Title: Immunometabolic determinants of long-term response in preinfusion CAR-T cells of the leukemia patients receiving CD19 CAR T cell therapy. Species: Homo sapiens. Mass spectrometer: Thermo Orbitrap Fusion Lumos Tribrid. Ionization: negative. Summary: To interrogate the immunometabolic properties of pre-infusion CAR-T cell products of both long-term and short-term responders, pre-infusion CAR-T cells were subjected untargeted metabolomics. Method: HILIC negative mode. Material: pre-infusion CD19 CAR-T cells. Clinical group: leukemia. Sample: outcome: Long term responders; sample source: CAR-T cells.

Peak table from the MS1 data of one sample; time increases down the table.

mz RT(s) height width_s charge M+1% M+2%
202.058 435 1.7e5 12 - - -
98.025 435 1.1e5 3 - - -
93.009 435 6.8e4 89 - - -
89.814 435 5.8e4 4 - - -
604.956 435 4.6e4 14 - - -
205.207 435 3.2e4 4 - - -
191.108 435 3.2e4 14 - - -
201.685 435 1.8e5 4 - - -
129.056 435 1.6e5 3 - - -
202.042 435 8.9e4 6 - - -
182.989 437 6.6e4 101 - - -
116.025 437 1.9e5 9 - - -
143.036 437 9.5e4 462 - - -
522.952 437 8.5e4 11 - - -
197.964 437 7.3e4 12 - - -
331.065 437 3.7e4 6 - - -
604.901 437 2.7e4 17 - - -
112.999 438 2.7e5 9 - - -
115.051 438 7.2e4 15 - - -
522.897 438 5.2e4 5 - - -
249.061 438 4.0e4 11 - - -
271.044 438 3.2e4 5 - - -
129.056 438 1.5e5 4 - - -
202.026 438 3.8e4 5 - - -
92.975 438 3.0e4 6 - - -
95.025 439 1.4e5 44 - - -
440.949 439 1.2e5 9 1 14 -
98.025 439 1.2e5 3 - - -
279.010 439 9.3e4 7 - - -
237.000 439 4.2e4 12 - - -
141.010 439 1.1e5 4 - - -
202.052 439 8.4e4 3 - - -
94.981 440 2.2e5 5 - - -
257.028 440 1.7e5 7 - - -
129.019 440 9.3e4 21 - - -
165.075 440 9.0e4 194 - - -
175.025 440 7.5e4 6 - - -
399.082 440 3.0e4 6 - - -
293.028 441 2.6e4 14 - - -
79.957 441 1.2e5 6 - - -
